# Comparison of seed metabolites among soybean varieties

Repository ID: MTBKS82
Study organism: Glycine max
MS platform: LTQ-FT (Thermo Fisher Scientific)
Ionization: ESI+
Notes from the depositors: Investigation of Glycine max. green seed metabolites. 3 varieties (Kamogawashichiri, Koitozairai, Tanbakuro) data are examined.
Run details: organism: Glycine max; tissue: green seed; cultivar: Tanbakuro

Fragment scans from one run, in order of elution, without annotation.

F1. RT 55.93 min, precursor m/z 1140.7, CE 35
• [1010.7]=6.1
• [1011.6]=2.9
• [1053.5]=2.7
• [1081.6]=100.0
• [1082.7]=59.9
• [1083.6]=24.3
• [1084.8]=6.5
• [1111.6]=3.6
• [1121.7]=30.9
• [1122.7]=25.2
• [1123.6]=10.6
• [1124.7]=4.0

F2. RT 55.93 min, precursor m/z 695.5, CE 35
• [317.6]=2.6
• [595.5]=4.9
• [597.5]=100.0
• [598.6]=25.8
• [663.5]=3.4
• [677.4]=4.5

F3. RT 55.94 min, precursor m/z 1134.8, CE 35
• [1044.5]=2.1
• [1101.5]=100.0
• [1102.5]=82.0
• [1103.6]=18.5

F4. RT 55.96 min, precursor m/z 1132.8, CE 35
• [665.3]=4.7
• [1043.5]=5.7
• [1101.4]=100.0
• [1102.6]=3.4

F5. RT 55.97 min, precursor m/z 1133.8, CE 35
• [1043.4]=3.3
• [1044.7]=2.1
• [1101.5]=100.0
• [1102.5]=48.2

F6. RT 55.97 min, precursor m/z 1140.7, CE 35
• [914.5]=2.1
• [1010.5]=4.6
• [1053.6]=2.8
• [1054.7]=2.8
• [1081.7]=100.0
• [1082.6]=54.7
• [1083.7]=22.6
• [1084.7]=5.0
• [1111.7]=3.6
• [1121.7]=38.9
• [1122.6]=24.8
• [1123.7]=9.7
• [1124.8]=3.6

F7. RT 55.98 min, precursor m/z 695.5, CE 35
• [317.4]=2.1
• [595.6]=4.1
• [597.4]=100.0
• [598.6]=26.4
• [663.4]=4.9
• [664.5]=2.0
• [677.2]=2.7

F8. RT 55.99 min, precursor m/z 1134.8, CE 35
• [1044.4]=2.1
• [1101.5]=100.0
• [1102.5]=87.1
• [1103.5]=23.7

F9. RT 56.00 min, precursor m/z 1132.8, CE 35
• [665.4]=4.1
• [1043.4]=3.3
• [1101.4]=100.0
• [1102.4]=4.3

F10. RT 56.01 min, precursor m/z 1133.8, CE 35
• [1043.5]=2.2
• [1101.5]=100.0
• [1102.5]=46.1

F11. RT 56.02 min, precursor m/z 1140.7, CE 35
• [1010.5]=5.6
• [1011.5]=2.7
• [1053.6]=3.5
• [1054.8]=2.5
• [1081.6]=100.0
• [1082.6]=59.3
• [1083.7]=19.6
• [1084.7]=4.2
• [1121.6]=32.0
• [1122.7]=18.8
• [1123.7]=6.5
• [1124.8]=2.8

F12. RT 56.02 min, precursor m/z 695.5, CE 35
• [317.4]=3.6
• [579.6]=3.9
• [595.4]=5.9
• [597.5]=100.0
• [598.6]=22.5
• [663.5]=5.3
• [677.6]=2.4

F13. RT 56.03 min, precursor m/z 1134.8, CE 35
• [1101.5]=100.0
• [1102.5]=82.9
• [1103.5]=20.4

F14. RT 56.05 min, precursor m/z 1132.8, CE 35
• [665.4]=3.0
• [1043.4]=3.5
• [1083.8]=2.1
• [1101.4]=100.0
• [1102.4]=2.6

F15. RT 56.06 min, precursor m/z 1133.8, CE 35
• [665.4]=2.3
• [1043.5]=2.6
• [1044.5]=2.8
• [1101.5]=100.0
• [1102.5]=44.1

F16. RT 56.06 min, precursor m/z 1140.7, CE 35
• [1010.6]=5.6
• [1011.7]=2.5
• [1053.8]=2.6
• [1054.6]=2.2
• [1081.6]=100.0
• [1082.6]=62.9
• [1083.7]=24.1
• [1084.6]=5.9
• [1111.9]=3.5
• [1121.6]=50.4
• [1122.7]=23.3
• [1123.6]=9.3
• [1124.8]=2.7

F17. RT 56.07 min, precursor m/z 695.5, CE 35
• [317.3]=4.1
• [523.6]=3.3
• [595.5]=6.5
• [596.9]=13.1
• [597.6]=100.0
• [598.6]=29.6
• [663.5]=6.7
• [664.4]=2.2
• [677.5]=4.4

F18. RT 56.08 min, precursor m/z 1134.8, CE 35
• [1044.6]=2.9
• [1101.5]=100.0
• [1102.5]=82.5
• [1103.5]=18.5

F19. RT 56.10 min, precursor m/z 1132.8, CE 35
• [665.4]=4.1
• [1043.6]=3.4
• [1101.5]=100.0
• [1102.4]=3.4

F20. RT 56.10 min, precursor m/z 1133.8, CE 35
• [1044.6]=2.6
• [1101.5]=100.0
• [1102.5]=46.7

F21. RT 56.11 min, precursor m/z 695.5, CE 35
• [317.5]=4.3
• [595.5]=5.1
• [597.5]=100.0
• [598.5]=26.1
• [663.4]=7.2
• [664.4]=2.8
• [677.6]=2.5
• [678.6]=2.1

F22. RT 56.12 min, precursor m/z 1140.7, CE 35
• [1010.6]=3.2
• [1011.6]=2.2
• [1053.8]=2.7
• [1081.6]=100.0
• [1082.7]=58.8
• [1083.7]=22.9
• [1084.8]=5.7
• [1111.7]=3.9
• [1121.6]=35.0
• [1122.6]=21.9
• [1123.7]=9.9
• [1124.7]=2.5

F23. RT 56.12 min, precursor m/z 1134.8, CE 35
• [1044.6]=2.4
• [1101.5]=100.0
• [1102.5]=83.9
• [1103.6]=20.1

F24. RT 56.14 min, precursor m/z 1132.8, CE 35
• [665.5]=4.0
• [1043.4]=4.8
• [1101.5]=100.0
• [1102.4]=3.2

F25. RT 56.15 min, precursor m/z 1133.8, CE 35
• [1043.6]=2.6
• [1101.5]=100.0
• [1102.5]=45.9

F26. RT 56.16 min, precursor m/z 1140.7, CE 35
• [914.7]=2.2
• [1010.6]=2.7
• [1053.5]=3.6
• [1054.8]=3.2
• [1081.6]=100.0
• [1082.7]=65.4
• [1083.6]=21.5
• [1084.6]=6.6
• [1111.6]=3.9
• [1121.7]=42.3
• [1122.7]=23.7
• [1123.7]=8.4
• [1124.6]=3.5

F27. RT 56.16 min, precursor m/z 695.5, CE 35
• [317.4]=3.0
• [523.5]=2.3
• [579.6]=2.7
• [595.6]=7.1
• [596.9]=12.4
• [597.5]=100.0
• [598.6]=30.4
• [663.4]=4.4
• [677.5]=6.5

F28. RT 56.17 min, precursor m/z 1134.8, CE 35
• [1101.5]=100.0
• [1102.5]=81.2
• [1103.6]=19.1

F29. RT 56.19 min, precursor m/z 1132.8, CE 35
• [1043.5]=2.8
• [1101.5]=100.0
• [1102.4]=2.7

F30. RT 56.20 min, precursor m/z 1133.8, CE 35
• [1101.5]=100.0
• [1102.6]=40.6

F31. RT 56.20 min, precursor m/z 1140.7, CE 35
• [914.5]=2.1
• [1010.6]=4.2
• [1011.6]=3.8
• [1053.7]=3.4
• [1054.7]=2.5
• [1081.6]=100.0
• [1082.6]=50.6
• [1083.7]=19.7
• [1084.7]=4.8
• [1111.8]=2.5
• [1121.7]=40.5
• [1122.7]=21.6
• [1123.8]=5.0

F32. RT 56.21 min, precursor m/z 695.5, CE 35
• [317.3]=2.7
• [579.5]=2.7
• [595.6]=6.6
• [597.5]=100.0
• [598.6]=25.6
• [663.3]=4.5
• [677.6]=3.4

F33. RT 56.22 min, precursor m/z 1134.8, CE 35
• [1043.4]=2.6
• [1101.5]=100.0
• [1102.5]=81.2
• [1103.5]=21.6

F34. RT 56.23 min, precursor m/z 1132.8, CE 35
• [665.3]=2.7
• [1043.5]=4.0
• [1101.5]=100.0
• [1102.5]=3.4

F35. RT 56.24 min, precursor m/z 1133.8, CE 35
• [1043.5]=2.3
• [1101.4]=100.0
• [1102.5]=47.1

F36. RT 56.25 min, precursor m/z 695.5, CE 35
• [317.4]=2.5
• [523.4]=2.9
• [595.6]=6.5
• [597.5]=100.0
• [598.5]=27.3
• [663.4]=6.2
• [677.5]=2.9

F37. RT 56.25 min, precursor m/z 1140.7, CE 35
• [1010.5]=6.7
• [1053.6]=3.6
• [1054.7]=3.8
• [1081.6]=100.0
• [1082.6]=52.0
• [1083.7]=24.0
• [1084.7]=7.3
• [1111.9]=2.4
• [1121.6]=40.4
• [1122.7]=25.1
• [1123.7]=10.5
• [1124.7]=2.1

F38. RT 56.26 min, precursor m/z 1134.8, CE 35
• [1043.6]=2.7
• [1101.5]=100.0
• [1102.5]=74.7
• [1103.5]=20.7

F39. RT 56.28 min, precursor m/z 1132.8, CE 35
• [1043.5]=4.6
• [1101.5]=100.0
• [1102.6]=2.4

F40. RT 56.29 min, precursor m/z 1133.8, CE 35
• [665.3]=2.2
• [1043.4]=2.5
• [1044.5]=2.1
• [1101.5]=100.0
• [1102.5]=50.2

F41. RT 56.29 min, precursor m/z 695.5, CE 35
• [317.3]=3.7
• [523.5]=3.0
• [541.6]=2.1
• [595.5]=3.8
• [597.5]=100.0
• [598.5]=22.9
• [663.5]=3.6
• [664.6]=2.9

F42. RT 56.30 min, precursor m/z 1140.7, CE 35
• [1010.7]=5.3
• [1011.6]=2.7
• [1053.6]=3.3
• [1081.7]=100.0
• [1082.7]=52.1
• [1083.7]=26.8
• [1084.6]=7.5
• [1111.6]=2.3
• [1121.7]=42.1
• [1122.7]=24.1
• [1123.7]=9.0
• [1124.6]=4.2

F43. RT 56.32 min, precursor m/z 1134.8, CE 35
• [1044.6]=2.3
• [1101.5]=100.0
• [1102.5]=85.4
• [1103.5]=18.3

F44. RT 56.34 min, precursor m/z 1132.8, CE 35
• [665.4]=3.5
• [1043.4]=4.5
• [1101.5]=100.0
• [1102.5]=4.0

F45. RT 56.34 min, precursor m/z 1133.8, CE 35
• [1043.4]=2.7
• [1101.4]=100.0
• [1102.5]=46.4

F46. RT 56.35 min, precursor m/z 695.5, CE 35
• [523.5]=3.3
• [595.5]=4.2
• [597.5]=100.0
• [598.6]=25.9
• [663.4]=4.2
• [664.3]=2.3

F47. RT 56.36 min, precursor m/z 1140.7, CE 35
• [1010.5]=4.7
• [1053.6]=3.8
• [1081.7]=100.0
• [1082.6]=52.2
• [1083.7]=17.9
• [1084.7]=5.1
• [1121.7]=37.0
• [1122.6]=20.7
• [1123.7]=10.3
• [1124.6]=3.0

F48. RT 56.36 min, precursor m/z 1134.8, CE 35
• [1101.5]=100.0
• [1102.5]=78.5
• [1103.5]=20.1

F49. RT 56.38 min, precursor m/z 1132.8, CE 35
• [665.3]=2.0
• [1043.4]=3.2
• [1101.5]=100.0
• [1102.3]=3.1

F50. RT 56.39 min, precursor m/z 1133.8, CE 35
• [1043.4]=2.7
• [1044.5]=2.3
• [1101.5]=100.0
• [1102.5]=46.0

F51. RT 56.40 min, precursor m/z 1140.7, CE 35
• [1010.7]=5.1
• [1011.7]=2.7
• [1053.6]=2.3
• [1054.6]=2.5
• [1055.7]=2.1
• [1081.6]=100.0
• [1082.7]=52.3
• [1083.7]=21.5
• [1084.7]=5.0
• [1111.6]=4.7
• [1121.7]=36.0
• [1122.7]=20.8
• [1123.9]=8.3

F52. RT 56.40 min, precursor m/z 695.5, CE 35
• [317.3]=4.0
• [523.5]=2.1
• [595.4]=5.0
• [597.5]=100.0
• [598.5]=32.9
• [663.3]=6.8
• [677.6]=3.5

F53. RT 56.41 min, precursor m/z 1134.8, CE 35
• [1044.6]=2.9
• [1101.5]=100.0
• [1102.5]=93.3
• [1103.5]=23.9

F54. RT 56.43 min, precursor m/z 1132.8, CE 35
• [1043.4]=4.9
• [1101.4]=100.0
• [1102.6]=3.4

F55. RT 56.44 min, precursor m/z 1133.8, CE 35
• [1043.4]=3.0
• [1044.5]=2.4
• [1101.5]=100.0
• [1102.6]=46.4

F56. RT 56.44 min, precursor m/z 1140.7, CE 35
• [915.8]=2.5
• [1010.6]=5.6
• [1011.5]=2.4
• [1053.7]=2.7
• [1054.7]=2.7
• [1081.6]=100.0
• [1082.6]=57.5
• [1083.6]=24.6
• [1084.7]=3.4
• [1111.7]=2.8
• [1121.6]=38.4
• [1122.7]=22.5
• [1123.8]=8.8
• [1124.6]=3.4

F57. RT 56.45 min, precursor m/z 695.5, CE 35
• [262.4]=2.2
• [317.4]=3.3
• [595.6]=4.8
• [597.5]=100.0
• [598.6]=27.3
• [663.2]=3.5
• [664.2]=2.3
• [677.3]=4.1

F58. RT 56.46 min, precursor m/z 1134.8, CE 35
• [1101.5]=100.0
• [1102.5]=77.6
• [1103.5]=19.5

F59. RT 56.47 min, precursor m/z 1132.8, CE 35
• [665.3]=2.5
• [1043.4]=3.1
• [1101.4]=100.0
• [1102.5]=3.2

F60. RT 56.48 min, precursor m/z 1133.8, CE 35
• [1043.5]=4.0
• [1101.4]=100.0
• [1102.5]=46.7

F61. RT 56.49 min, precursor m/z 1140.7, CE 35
• [1010.6]=4.3
• [1011.7]=2.5
• [1053.7]=3.2
• [1081.6]=100.0
• [1082.7]=57.3
• [1083.7]=24.0
• [1084.7]=5.6
• [1111.6]=3.3
• [1121.7]=33.1
• [1122.7]=22.4
• [1123.8]=9.5

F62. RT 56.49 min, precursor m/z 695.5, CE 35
• [317.3]=2.8
• [516.6]=3.3
• [595.5]=5.5
• [597.5]=100.0
• [598.6]=26.6
• [663.2]=4.8
• [664.4]=2.3
• [677.6]=4.0

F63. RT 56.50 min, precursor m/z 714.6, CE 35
• [516.6]=4.6
• [534.3]=16.4
• [552.0]=3.5
• [572.8]=2.7
• [573.5]=8.1
• [597.5]=5.3
• [598.5]=9.8
• [599.5]=2.4
• [695.7]=15.8
• [696.4]=100.0
• [697.5]=4.5

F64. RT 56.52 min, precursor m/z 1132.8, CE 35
• [665.4]=3.0
• [1043.4]=4.6
• [1101.4]=100.0

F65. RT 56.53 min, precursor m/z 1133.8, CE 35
• [665.4]=2.8
• [1043.3]=2.4
• [1044.5]=2.6
• [1100.9]=6.7
• [1101.5]=100.0
• [1102.5]=55.9

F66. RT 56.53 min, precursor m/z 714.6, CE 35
• [534.4]=17.1
• [573.5]=5.7
• [574.4]=2.2
• [597.5]=3.1
• [598.6]=4.0
• [695.7]=12.7
• [696.5]=100.0
• [697.5]=5.4

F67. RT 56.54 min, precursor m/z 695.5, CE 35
• [262.4]=3.8
• [317.3]=2.2
• [337.5]=3.0
• [516.5]=2.3
• [523.7]=2.2
• [595.5]=5.7
• [596.9]=12.1
• [597.6]=100.0
• [598.5]=30.0
• [659.5]=2.3
• [663.3]=6.0
• [677.6]=5.7

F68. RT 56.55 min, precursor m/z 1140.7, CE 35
• [1010.6]=2.9
• [1053.7]=4.3
• [1080.5]=2.7
• [1081.6]=100.0
• [1082.6]=63.6
• [1083.7]=22.0
• [1084.7]=6.5
• [1111.8]=2.8
• [1112.7]=2.4
• [1121.1]=2.5
• [1121.7]=33.1
• [1122.7]=19.1
• [1123.7]=10.1

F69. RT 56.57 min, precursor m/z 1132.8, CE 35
• [665.3]=2.3
• [1043.4]=4.9
• [1101.4]=100.0
• [1102.5]=2.2

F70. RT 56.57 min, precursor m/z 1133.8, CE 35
• [1043.5]=3.0
• [1101.5]=100.0
• [1102.5]=47.5

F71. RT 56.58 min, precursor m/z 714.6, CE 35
• [516.5]=2.8
• [534.4]=15.5
• [573.3]=3.2
• [598.6]=2.3
• [696.4]=100.0
• [697.3]=3.8

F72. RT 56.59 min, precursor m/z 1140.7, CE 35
• [1010.7]=3.1
• [1011.7]=2.5
• [1053.7]=3.5
• [1081.6]=100.0
• [1082.7]=60.9
• [1083.6]=21.1
• [1084.7]=6.2
• [1111.8]=2.3
• [1121.6]=42.4
• [1122.6]=24.8
• [1123.7]=8.9
• [1124.8]=2.9

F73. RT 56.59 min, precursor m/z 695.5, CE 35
• [261.3]=2.7
• [262.3]=3.2
• [317.3]=2.4
• [516.4]=3.0
• [523.5]=2.4
• [541.6]=2.2
• [579.4]=2.8
• [595.6]=3.5
• [597.4]=100.0
• [598.5]=25.6
• [663.5]=4.2
• [677.5]=3.8

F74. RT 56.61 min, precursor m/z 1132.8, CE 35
• [665.3]=2.1
• [1043.5]=4.3
• [1101.5]=100.0
• [1102.3]=2.7
